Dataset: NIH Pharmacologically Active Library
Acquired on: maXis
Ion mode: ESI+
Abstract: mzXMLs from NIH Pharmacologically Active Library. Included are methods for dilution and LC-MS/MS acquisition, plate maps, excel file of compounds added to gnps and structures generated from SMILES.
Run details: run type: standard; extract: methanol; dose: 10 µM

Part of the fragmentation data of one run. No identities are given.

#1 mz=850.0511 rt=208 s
196.0068   0.29
237.9544   0.26
245.2364   0.24
283.1285   0.20
299.9241   0.24
302.7779   0.21
320.8937   0.19
329.9916   0.32
438.8339   0.21
452.8740   0.22
463.0190   0.24
494.7435   0.24
516.7817   0.28
543.9553   0.22
563.9566   0.21
633.0839   0.27
655.9786   0.22
675.9791   0.29
749.5015   0.21
807.9900   1.00
808.9891   0.23
809.9846   0.21

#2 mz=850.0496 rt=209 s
133.9781   0.17
175.9901   0.19
212.9164   0.20
237.9635   0.18
313.0943   0.18
319.9351   0.20
320.9149   0.16
388.0101   0.20
432.1839   0.22
441.9996   0.21
451.9466   0.23
502.9847   0.22
544.9766   0.18
545.0974   0.17
563.0161   0.20
563.9657   0.21
565.1195   0.20
675.9778   0.19
694.0046   0.21
695.9984   0.18
739.3680   0.25
808.0046   1.00

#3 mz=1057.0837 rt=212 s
135.9783   0.30
136.0712   0.30
239.1564   0.31
247.0725   0.20
444.8078   0.34
523.5497   0.25
534.8262   0.17
553.8546   0.32
558.7507   0.24
614.7599   0.17
621.8865   0.21
626.7599   0.36
671.9160   0.26
712.0577   0.33
785.3033   0.22
814.7326   0.45
943.9887   1.00
944.1882   0.24
944.9988   0.33
946.0115   0.15
1010.8479   0.19
1049.5776   0.17

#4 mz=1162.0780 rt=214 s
158.9654   0.15
159.0706   0.17
181.0391   0.15
197.0671   0.15
236.8781   0.18
238.0712   0.15
239.0814   0.26
240.0900   0.14
241.0689   1.00
242.0574   0.16
242.0749   0.16
243.0720   0.32
256.1136   0.16
385.2749   0.13
411.8208   0.14
457.2301   0.12
546.7162   0.14
554.4217   0.16
704.6633   0.14
772.8268   0.14
847.9807   0.17
1008.0343   0.16

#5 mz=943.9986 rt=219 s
136.0782   0.28
180.9623   0.36
267.1812   0.38
321.1970   0.27
333.8935   0.33
360.3158   0.43
414.9327   0.28
468.8275   0.38
480.4740   0.38
480.9754   0.34
491.1469   0.36
509.3841   0.30
551.9081   0.28
583.0884   0.48
680.9231   0.31
689.8225   0.31
764.1868   0.54
774.1942   0.32
783.1636   0.38
785.3596   0.37
812.9332   0.36
943.9988   1.00

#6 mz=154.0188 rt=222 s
91.0345   0.27
99.0003   0.76
99.0199   0.22
100.9953   0.67
101.9979   0.24
119.0486   0.25
122.0950   0.33
126.0100   0.24
128.0104   0.19
134.1026   0.28
134.9360   0.18
154.0172   1.00

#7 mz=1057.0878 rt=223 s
129.9815   0.26
136.0727   1.00
175.0383   0.34
249.1070   0.29
264.9151   0.34
326.0948   0.35
364.0843   0.28
433.8781   0.25
546.7904   0.27
599.0750   0.36
605.6204   0.25
664.2303   0.28
687.2734   0.34
695.7363   0.29
775.2018   0.36
777.8196   0.44
812.6262   0.34
812.9894   0.30
829.2432   0.29
943.9821   0.94
945.0139   0.50
945.9886   0.32

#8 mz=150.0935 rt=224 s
103.0518   1.00
105.0678   0.56
106.0652   0.47
107.0745   0.44
146.0593   0.38
148.1086   0.38

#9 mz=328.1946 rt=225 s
46.0272   0.27
100.1064   0.49
100.1123   0.31
101.0372   0.36
105.0336   0.62
115.0415   0.35
118.0603   0.48
118.1275   1.00
153.0047   0.40
165.1087   0.58
167.0835   0.42
168.0860   0.25
183.0781   0.89
196.9580   0.26
202.1055   0.37
239.1136   0.48
240.1175   0.27
242.8981   0.42
265.8715   0.34
284.1943   0.37
310.1817   0.49
326.1990   0.25

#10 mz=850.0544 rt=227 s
177.9893   0.20
185.9465   0.21
224.9956   0.19
291.3282   0.17
318.9109   0.23
319.8143   0.29
320.8865   0.23
369.0074   0.17
390.9876   0.22
422.0943   0.18
451.9553   0.17
452.9502   0.18
468.9565   0.22
501.0229   0.18
596.5494   0.24
631.7925   0.19
675.9763   0.32
693.9683   0.17
694.0469   0.23
734.3872   0.18
807.9973   1.00
809.0175   0.32

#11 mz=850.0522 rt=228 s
116.9794   0.25
156.9493   0.33
177.9814   0.30
297.9283   0.20
388.9951   0.18
411.9339   0.19
443.8137   0.18
452.8063   0.19
457.9326   0.18
459.2581   0.20
494.9650   0.23
553.9063   0.19
566.2041   0.29
568.7548   0.18
637.5690   0.18
675.9659   0.33
704.7319   0.19
749.8177   0.22
808.0038   1.00
808.0941   0.20
809.0187   0.25
809.9781   0.34

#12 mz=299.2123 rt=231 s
72.0925   0.18
84.0147   0.17
102.0871   0.31
119.0247   0.16
119.0507   0.21
123.1183   0.20
140.0749   0.17
170.0934   0.18
185.1176   0.29
186.1285   0.16
198.1252   0.41
200.1384   0.17
204.9422   0.17
210.1217   0.18
212.1387   1.00
224.1069   0.17
227.1383   0.17
240.1722   0.17
254.1884   0.46
256.1996   0.19
297.2005   0.18
299.2136   0.85

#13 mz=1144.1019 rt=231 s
223.0931   1.00
224.0907   0.16
259.9115   0.16
300.1862   0.12
405.2317   0.17
413.2680   0.12
540.8776   0.13
544.7263   0.15
558.8450   0.16
607.0517   0.18
717.2402   0.21
738.6384   0.14
791.6412   0.13
809.9056   0.13
824.4191   0.12
891.7855   0.14
943.9317   0.14
944.0089   0.12
944.9899   0.15
964.9354   0.14
974.0513   0.14
1121.9102   0.11

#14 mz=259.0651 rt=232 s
55.9543   0.15
85.9577   0.12
89.0370   0.14
90.0143   0.16
98.1100   0.20
111.9881   0.15
118.9379   0.12
125.0153   1.00
126.9879   0.11
127.0118   0.87
128.0172   0.20
129.0705   0.17
129.9725   0.14
130.0746   0.21
134.9591   0.13
186.0090   0.14
188.0777   0.15
193.0837   0.14
198.8425   0.16
204.1566   0.14
209.0714   0.12
243.9945   0.15

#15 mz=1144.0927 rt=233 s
143.1705   0.18
181.1980   0.16
223.0957   1.00
224.0998   0.23
225.1570   0.19
227.1294   0.16
295.2036   0.19
297.1251   0.10
301.1837   0.10
483.8566   0.13
610.7844   0.12
613.6849   0.13
796.6499   0.18
802.2379   0.15
808.9658   0.11
907.2878   0.12
912.5168   0.10
943.9892   0.45
944.0360   0.12
952.7762   0.14
962.8038   0.12
1011.9182   0.15

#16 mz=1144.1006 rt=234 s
155.8889   0.24
207.0977   0.26
214.0825   0.36
223.0922   1.00
224.0975   0.26
225.1361   0.23
259.0619   0.34
457.8688   0.24
505.7879   0.21
603.0912   0.35
639.3091   0.32
717.9014   0.23
755.2449   0.32
777.9977   0.30
808.6148   0.26
814.6137   0.30
882.7211   0.23
935.2261   0.36
943.9911   0.39
944.9753   0.25
956.2626   0.28
1041.7007   0.25

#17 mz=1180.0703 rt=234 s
136.0712   0.19
167.9391   0.22
255.1272   0.25
258.0570   0.15
259.0543   1.00
259.1004   0.15
260.0609   0.28
261.1055   0.22
331.2077   0.13
406.2179   0.18
737.3301   0.18
791.8317   0.17
867.0269   0.17
879.8497   0.16
906.2329   0.15
938.5219   0.20
943.9222   0.20
943.9798   0.16
943.9892   0.25
944.4639   0.14
944.9544   0.15
1160.6917   0.14

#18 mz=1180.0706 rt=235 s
49.9674   0.25
169.0552   0.22
223.0981   0.28
259.0546   1.00
260.0630   0.22
263.1010   0.21
303.9948   0.21
381.1801   0.21
466.8730   0.16
497.8341   0.21
566.4883   0.18
589.4205   0.21
637.7097   0.21
755.3707   0.17
856.6966   0.17
882.5201   0.18
943.9805   0.31
943.9903   0.38
945.0021   0.23
955.4810   0.28
974.8031   0.18
999.5532   0.18

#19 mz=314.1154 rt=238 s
91.0577   0.39
95.0276   0.35
145.0532   0.36
153.1083   0.35
157.1039   0.35
160.0462   0.41
161.0474   0.45
161.8971   0.38
169.9413   0.49
171.0640   0.38
197.0671   0.37
198.8733   0.43
212.1358   0.39
213.0662   0.39
223.0831   0.36
235.0765   0.35
241.1056   0.38
242.0770   0.41
260.0611   0.54
278.0916   1.00
297.1065   0.56
314.1197   0.52

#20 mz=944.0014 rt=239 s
156.9593   0.37
243.9355   0.25
246.1506   0.40
298.1964   0.20
314.1168   0.28
322.1536   0.21
364.1339   0.28
387.1289   0.22
449.1041   0.39
465.1030   0.34
475.1924   0.25
521.3118   0.20
522.5986   0.19
542.7725   0.27
550.8145   0.18
561.0822   0.30
568.3373   0.25
684.9123   0.23
738.5953   0.22
763.3342   0.28
830.5739   0.28
944.0032   1.00

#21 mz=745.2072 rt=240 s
113.0670   0.13
219.1176   0.14
244.0144   0.16
261.8951   0.12
294.0842   0.24
302.7123   0.12
348.9224   0.13
350.0555   0.71
351.0831   0.14
352.0580   0.40
354.0605   0.13
369.8148   0.14
404.0625   0.18
404.2094   0.17
422.0770   1.00
423.0782   0.12
424.0730   0.43
425.0804   0.14
432.0763   0.24
434.0774   0.14
726.8508   0.15
745.2000   0.23

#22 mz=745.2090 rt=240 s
193.2027   0.15
223.8508   0.16
244.1158   0.15
316.9096   0.18
334.0499   0.18
350.0555   1.00
351.0583   0.17
352.0490   0.32
359.0550   0.16
360.0525   0.19
361.0528   0.16
362.0444   0.21
368.1288   0.19
406.0454   0.16
422.0734   0.98
423.0745   0.25
424.0728   0.24
425.0776   0.18
432.0706   0.89
433.0696   0.20
463.1049   0.18
745.2028   0.46

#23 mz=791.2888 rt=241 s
90.9780   0.25
139.1202   0.28
141.1369   0.37
210.8912   0.25
237.1447   0.24
239.0734   0.34
254.0570   0.26
319.0497   0.26
364.1291   1.00
364.3809   0.31
378.0082   0.25
402.9113   0.39
403.0432   0.25
413.7902   0.29
447.1815   0.83
450.1447   0.70
451.1442   0.54
451.1816   0.27
463.8333   0.24
474.7716   0.27
485.9691   0.24
733.0129   0.28

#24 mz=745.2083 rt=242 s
81.9587   0.28
123.0668   0.39
223.9938   0.26
286.3191   0.28
294.0927   0.37
311.1784   0.29
341.3648   0.28
350.0523   0.75
352.0600   0.56
353.0501   0.44
358.8967   0.26
361.0605   0.26
364.1138   0.32
396.0336   0.46
404.2071   0.64
412.8475   0.31
422.0732   1.00
423.0836   0.63
424.0801   0.45
432.0693   0.56
463.4434   0.36
745.2101   0.96

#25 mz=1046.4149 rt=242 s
169.8973   0.17
187.7804   0.19
190.1195   0.18
209.0311   0.18
239.9729   0.18
256.9170   0.15
344.3831   0.15
364.1251   1.00
365.1297   0.46
366.1311   0.16
427.2131   0.15
471.9830   0.18
513.0562   0.18
564.7466   0.16
580.2996   0.15
595.7141   0.17
676.7850   0.15
697.9855   0.16
745.7797   0.15
747.0140   0.15
782.7070   0.19
817.4225   0.15

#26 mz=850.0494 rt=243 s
156.9692   0.34
193.9891   0.25
276.9603   0.35
291.0056   0.27
297.1387   0.37
320.9258   0.32
348.9706   0.27
462.9163   0.31
467.9788   0.34
495.8396   0.27
510.7414   0.25
543.9972   0.26
585.9946   0.27
633.5699   0.36
636.8806   0.34
637.4483   0.26
648.8908   0.29
656.5689   0.33
675.9899   0.54
793.7816   0.26
808.0043   1.00
810.0189   0.25

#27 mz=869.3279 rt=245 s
132.9917   0.17
278.0378   0.23
295.0580   0.19
297.0586   0.21
323.0542   0.54
325.0320   0.17
325.1074   0.26
355.8827   0.29
404.1866   0.19
450.2815   0.22
466.1221   1.00
467.1366   0.39
468.1201   0.30
473.0817   0.21
531.3523   0.18
555.2748   0.23
583.0498   0.21
589.8118   0.19
595.7963   0.19
616.1722   0.18
747.0680   0.21
778.6694   0.21

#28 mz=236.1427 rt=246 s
57.9141   0.24
57.9822   0.20
58.0216   0.30
96.0197   0.18
101.9517   0.22
107.0877   0.30
124.0158   0.22
124.1080   0.20
135.9760   0.16
136.0529   0.61
137.0527   0.18
138.0508   0.35
138.0915   0.15
138.8785   0.28
139.8347   0.19
142.0511   0.22
142.1224   1.00
175.0621   0.18
197.0001   0.25
219.0852   0.17
221.1404   0.30
225.0913   0.24

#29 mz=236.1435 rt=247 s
47.9371   0.18
73.9328   0.21
78.0320   0.28
94.9598   0.24
95.0820   0.20
104.9496   0.22
107.0850   0.25
110.9060   0.26
124.1156   0.51
136.0538   0.66
138.0492   0.28
140.9856   0.34
142.1221   1.00
143.1208   0.42
148.1183   0.20
155.0700   0.15
156.9618   0.12
180.9222   0.15
193.8866   0.22
194.0890   0.24
198.9267   0.17
216.0907   0.25

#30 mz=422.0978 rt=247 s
52.0009   0.09
59.0205   0.10
97.0268   0.09
121.0986   0.08
123.0241   1.00
123.0580   0.08
124.0290   0.17
143.8596   0.08
147.0714   0.09
163.0617   0.08
165.0717   0.98
166.0748   0.08
167.0762   0.08
168.9595   0.08
170.9340   0.07
201.1082   0.09
206.0979   0.08
221.0220   0.08
358.2070   0.07
385.1266   0.08
404.0843   0.09
422.0945   0.19

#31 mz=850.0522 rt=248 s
173.9868   0.22
177.1116   0.20
194.1001   0.20
202.1170   0.20
259.9501   0.22
288.0088   0.21
306.9621   0.18
350.0572   0.17
368.0601   0.20
391.8424   0.18
404.2207   0.23
413.2560   0.17
424.8264   0.19
524.9536   0.17
533.2995   0.17
546.7722   0.21
671.7977   0.21
675.9933   0.19
752.6437   0.26
808.0116   1.00
809.9979   0.18
810.0644   0.19

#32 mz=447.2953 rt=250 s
102.0883   0.14
145.0556   0.12
218.1318   0.12
238.0681   0.15
243.1620   0.16
248.2346   0.07
256.9073   0.15
272.1982   0.03
296.1960   0.11
298.9254   0.09
329.2510   0.13
341.2286   0.04
372.8599   0.13
386.1387   0.10
447.2922   1.00

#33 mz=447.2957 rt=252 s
95.0859   0.13
99.1021   0.10
196.9973   0.11
221.1049   0.03
240.8740   0.09
250.9482   0.18
303.0379   0.14
340.1156   0.10
350.9664   0.09
382.8801   0.09
447.2941   1.00

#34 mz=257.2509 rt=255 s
101.0053   0.45
105.0332   0.40
120.9169   0.64
128.0607   0.65
131.0252   0.52
137.9232   0.69
139.0568   0.60
153.0709   0.41
154.9584   0.46
165.0736   0.67
168.0733   0.49
173.0901   0.42
176.8415   0.74
177.1619   0.55
182.0713   1.00
182.0966   0.51
186.0199   0.47
197.1230   0.45
199.1288   0.55
211.0796   0.95
220.0939   0.44
254.9651   0.51

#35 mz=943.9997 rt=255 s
195.0467   0.26
329.9738   0.26
356.1345   0.33
409.1032   0.37
499.0072   0.38
517.3568   0.33
534.7759   0.25
545.9534   0.29
569.1158   0.28
576.7858   0.26
591.0404   0.28
604.8472   0.25
611.7932   0.29
628.7401   0.26
654.7396   0.25
675.1136   0.30
679.3503   0.28
706.2916   0.31
707.1563   0.24
716.8408   0.25
795.8805   0.35
943.9911   1.00

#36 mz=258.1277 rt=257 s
95.0878   0.13
101.9497   0.17
107.8939   0.14
128.0578   0.14
129.0701   0.16
133.0277   0.45
139.0662   0.13
145.0725   0.14
152.0577   0.26
153.0763   0.14
155.0854   0.26
156.0904   0.17
158.0784   0.17
163.0538   0.15
165.0683   0.36
166.0777   0.15
168.0594   0.21
171.1396   0.19
183.0884   0.17
194.0821   0.14
211.0759   1.00
212.0820   0.29

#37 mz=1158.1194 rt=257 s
94.0292   0.16
165.1089   0.15
211.1659   0.20
236.0396   0.14
237.1084   1.00
238.1146   0.17
239.0950   0.17
241.0810   0.16
275.2408   0.15
314.1733   0.19
410.3803   0.24
516.7459   0.18
624.7491   0.15
627.9419   0.18
743.7049   0.14
762.7350   0.17
811.7081   0.15
856.9299   0.15
889.6356   0.18
944.0110   0.19
944.9934   0.18
1045.7196   0.19

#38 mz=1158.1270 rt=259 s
129.9816   0.17
215.9825   0.20
237.1092   1.00
237.1509   0.17
239.0950   0.16
241.1243   0.15
255.1241   0.15
256.0341   0.18
256.1169   0.14
410.9692   0.17
425.0439   0.17
488.1390   0.14
633.2496   0.17
655.1115   0.17
656.9263   0.17
831.7216   0.15
862.9062   0.15
877.7082   0.15
893.0760   0.14
909.2193   0.14
943.9912   0.19
962.9893   0.16

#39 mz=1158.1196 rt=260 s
109.8668   0.12
136.0620   0.13
210.9839   0.09
234.0869   0.09
235.0501   0.08
236.1407   0.11
237.1110   1.00
237.1449   0.11
238.1125   0.69
239.0919   0.11
239.1037   0.10
239.1165   0.08
640.8605   0.09
667.7343   0.12
765.9709   0.08
794.3434   0.09
796.3921   0.09
819.8033   0.09
883.6269   0.08
943.9868   0.29
944.9847   0.09
946.0005   0.08

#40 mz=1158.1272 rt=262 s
49.9603   0.10
76.9877   0.07
92.9016   0.07
235.0871   0.08
237.1098   1.00
237.1435   0.09
238.1109   0.25
239.0884   0.10
239.1165   0.07
239.1596   0.07
241.0531   0.07
255.1045   0.08
349.0525   0.09
527.9492   0.09
551.8380   0.08
621.2517   0.08
748.6358   0.08
801.7081   0.09
882.2068   0.08
944.0008   0.19
944.9917   0.11
1129.5631   0.07

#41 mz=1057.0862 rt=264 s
136.0713   0.32
250.1731   0.25
254.1806   0.18
290.2117   0.17
379.9337   0.25
393.3013   0.23
423.1951   0.25
500.7513   0.26
608.3616   0.25
616.7404   0.20
655.7736   0.16
662.8156   0.19
792.3467   0.27
795.1111   0.17
812.4052   0.20
886.5153   0.24
943.6258   0.17
943.8643   0.25
943.9882   1.00
945.0019   0.18
947.6346   0.23
962.9764   0.18

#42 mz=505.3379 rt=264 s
220.7794   0.08
240.1639   0.08
246.3004   0.08
247.1289   0.13
271.9814   0.10
293.0940   0.10
299.1698   0.08
311.3889   0.11
323.2010   0.09
376.0912   0.09
390.2758   0.10
391.6768   0.08
391.8658   0.09
396.9013   0.13
421.2198   0.08
422.4012   0.09
431.3820   0.10
438.3338   0.08
460.2652   0.08
486.2632   0.13
497.7318   0.08
505.3329   1.00

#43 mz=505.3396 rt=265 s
203.0205   0.04
206.9357   0.05
213.1109   0.04
216.1257   0.04
271.1483   0.05
280.0825   0.04
286.8411   0.04
295.1966   0.04
302.9268   0.03
303.8004   0.04
306.8887   0.03
320.8651   0.04
331.2039   0.04
352.2238   0.03
387.9476   0.05
409.9769   0.04
414.7216   0.04
428.2089   0.03
446.8249   0.04
455.8224   0.04
487.7781   0.04
505.3337   1.00

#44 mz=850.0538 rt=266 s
162.9955   0.27
179.0184   0.26
238.0865   0.29
246.9286   0.30
317.9378   0.28
319.9353   0.27
409.0103   0.28
424.2889   0.26
494.8675   0.34
503.7888   0.27
525.6055   0.30
543.1525   0.28
563.9613   0.27
567.8010   0.38
574.8225   0.28
641.7164   0.26
654.8156   0.27
675.9639   0.30
695.0278   0.28
709.6910   0.41
807.9891   1.00
808.9995   0.36

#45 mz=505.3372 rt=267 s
111.1179   0.03
126.0634   0.03
175.7845   0.04
215.1322   0.03
220.9215   0.03
238.9504   0.03
246.0851   0.03
287.1212   0.04
300.8523   0.03
301.7920   0.03
319.0463   0.03
336.8678   0.03
362.2641   0.03
391.1691   0.04
448.8259   0.04
451.0169   0.04
452.8659   0.03
477.2774   0.03
477.7558   0.03
478.4912   0.03
497.1064   0.04
505.3336   1.00

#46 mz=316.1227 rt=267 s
105.0639   0.19
118.9748   0.35
119.0877   0.45
124.9997   0.34
126.0231   0.26
137.8882   0.17
145.0557   0.43
153.8925   0.41
154.0161   1.00
162.0062   0.36
202.1105   0.42
212.1099   0.42
212.1447   0.40
233.8950   0.14
245.1026   0.28
265.2037   0.32
314.2122   0.42

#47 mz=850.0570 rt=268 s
219.1412   0.24
320.9688   0.18
328.9659   0.32
329.9738   0.19
388.9835   0.23
449.7412   0.19
452.9251   0.19
491.3410   0.27
509.9728   0.26
532.7114   0.25
538.3904   0.17
563.9901   0.20
617.6605   0.19
640.8802   0.19
660.9879   0.25
670.2357   0.18
676.0397   0.18
694.0160   0.30
808.0005   1.00
808.1453   0.20
808.9935   0.27
812.6780   0.19

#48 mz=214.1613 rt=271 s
64.8872   0.14
73.9413   0.09
115.0757   0.18
128.0554   0.21
133.0881   0.18
141.0588   0.18
150.0502   0.16
152.0413   0.15
156.0828   0.32
157.0932   0.41
158.0933   0.05
160.0941   0.18
169.0878   0.22
170.0968   0.20
171.1050   1.00
172.0546   0.20
172.1136   0.37
174.0917   0.18
177.1406   0.05
184.1061   0.42
199.0501   0.22
214.1619   0.79

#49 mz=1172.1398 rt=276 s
106.0679   0.09
133.9783   0.10
250.2457   0.08
251.1244   1.00
252.1172   0.11
253.1342   0.15
253.1792   0.19
417.8814   0.06
570.2514   0.07
645.6557   0.07
668.6395   0.08
673.4395   0.07
687.7543   0.08
693.0413   0.07
741.7308   0.10
772.0584   0.09
803.1573   0.07
833.7436   0.06
855.8526   0.08
943.9786   0.12
959.6819   0.06
1002.8853   0.06

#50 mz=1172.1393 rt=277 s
110.9312   0.06
177.2070   0.06
234.2025   0.06
249.1669   0.06
250.1799   0.09
250.9041   0.08
251.1245   1.00
252.1266   0.18
358.6894   0.06
389.1484   0.06
549.8716   0.06
715.6158   0.06
766.9569   0.06
784.8802   0.06
809.7984   0.06
829.9949   0.06
834.4044   0.06
864.6261   0.07
866.6053   0.08
907.7497   0.08
943.9898   0.19
977.3529   0.06

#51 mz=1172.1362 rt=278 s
103.0256   0.08
159.1311   0.07
234.0745   0.07
241.8201   0.05
250.1480   0.06
250.1783   0.11
251.0585   0.07
251.1236   1.00
252.1271   0.13
259.1709   0.06
305.1584   0.06
497.0174   0.05
660.0006   0.05
768.5724   0.07
835.2437   0.06
836.0377   0.07
848.8214   0.06
914.3334   0.05
943.9919   0.16
944.9578   0.08
968.0912   0.06
1097.9209   0.07

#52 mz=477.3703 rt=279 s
105.9347   0.09
111.9670   0.08
121.0636   0.08
123.9870   0.10
136.0062   0.10
140.1408   0.12
153.1304   0.09
176.0616   0.10
193.1074   0.12
215.1000   0.09
250.1763   1.00
251.1152   0.14
251.1818   0.25
252.1950   0.11
253.9491   0.10
263.0493   0.11
266.1501   0.45
267.1561   0.16
268.0179   0.09
300.8624   0.13
313.2108   0.11
381.7981   0.12

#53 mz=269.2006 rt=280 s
92.8594   0.19
98.0489   0.22
108.0924   0.26
113.0606   0.16
120.0814   0.20
130.0655   0.17
139.0849   0.17
155.0897   0.25
157.0889   0.19
158.0983   0.24
168.0629   0.21
171.0771   0.17
176.9712   0.17
180.0798   0.19
182.1025   0.19
183.0887   0.23
197.1006   0.31
199.1316   0.35
203.1397   0.19
208.7549   0.17
211.1167   0.35
269.2011   1.00

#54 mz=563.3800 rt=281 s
184.0301   0.02
251.1721   0.02
265.1615   0.02
285.1852   0.03
286.1339   0.02
331.8274   0.03
337.0942   0.02
339.1217   0.03
417.1452   0.02
422.3154   0.02
427.1185   0.02
454.2942   0.03
463.9105   0.02
478.4084   0.02
487.3345   0.02
488.7905   0.02
506.3611   0.03
514.5855   0.04
535.5632   0.02
535.9640   0.02
558.5582   0.02
563.3741   1.00

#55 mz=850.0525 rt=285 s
107.9703   0.17
177.9866   0.14
301.9784   0.21
304.9254   0.14
316.1693   0.12
328.9656   0.16
339.4184   0.13
360.9316   0.12
451.9764   0.20
481.8838   0.13
506.8042   0.14
583.9803   0.19
593.7527   0.18
650.1891   0.17
656.3749   0.22
675.9886   0.42
707.0689   0.16
773.0201   0.14
790.9801   0.13
808.0021   1.00
809.0082   0.20
809.0615   0.22

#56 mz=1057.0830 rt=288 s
136.0747   0.46
413.2841   0.30
424.2439   0.24
535.7334   0.28
615.7770   0.37
644.8159   0.30
660.2714   0.36
702.8522   0.50
709.8874   0.24
725.8849   0.24
729.9337   0.28
747.6556   0.35
774.3434   0.33
829.9542   0.36
839.0901   0.35
848.5660   0.23
915.6395   0.23
923.1044   0.30
943.9688   1.00
944.9529   0.23
945.0074   0.31
945.0630   0.31

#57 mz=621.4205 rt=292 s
193.8976   0.10
274.9336   0.08
304.8212   0.08
316.1093   0.08
370.9867   0.12
375.2733   0.10
396.9370   0.08
399.0334   0.09
447.5320   0.08
447.9447   0.08
448.2228   0.08
457.1747   0.07
461.4187   0.07
481.8490   0.07
497.0172   0.08
533.1568   0.09
537.2593   0.07
543.3196   0.13
563.3991   0.08
572.9059   0.08
613.6699   0.10
621.4156   1.00

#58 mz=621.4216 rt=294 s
116.9686   0.04
187.0663   0.04
194.8854   0.03
267.9134   0.05
309.2045   0.03
315.1049   0.04
336.1628   0.05
336.3087   0.03
389.2618   0.04
392.8670   0.03
425.7577   0.04
461.1663   0.04
478.9827   0.05
509.2893   0.03
558.0873   0.04
572.9930   0.05
586.0280   0.05
608.7295   0.04
611.1774   0.03
615.1249   0.03
615.4458   0.04
621.4179   1.00

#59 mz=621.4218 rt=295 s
176.8255   0.02
221.9104   0.02
259.8922   0.02
268.1383   0.02
310.9359   0.02
311.2517   0.02
336.8931   0.02
372.0493   0.02
380.9390   0.02
405.3998   0.02
429.2722   0.02
447.9026   0.02
470.2935   0.02
492.8373   0.02
517.9225   0.02
563.3908   0.02
575.9301   0.03
584.1555   0.02
614.9672   0.02
616.5081   0.02
619.4377   0.02
621.4152   1.00

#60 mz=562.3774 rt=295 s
136.9734   0.31
160.0915   0.24
183.0943   0.23
185.9004   0.24
219.1786   0.48
244.0815   0.36
249.1478   0.22
253.0744   0.24
277.7160   0.23
296.1069   0.24
301.9023   0.21
306.1931   0.27
309.1696   0.24
337.1671   0.21
356.0178   0.21
362.2716   1.00
363.1280   0.22
363.2721   0.43
473.8134   0.21
489.2033   0.28
494.9250   0.23
508.0057   0.23
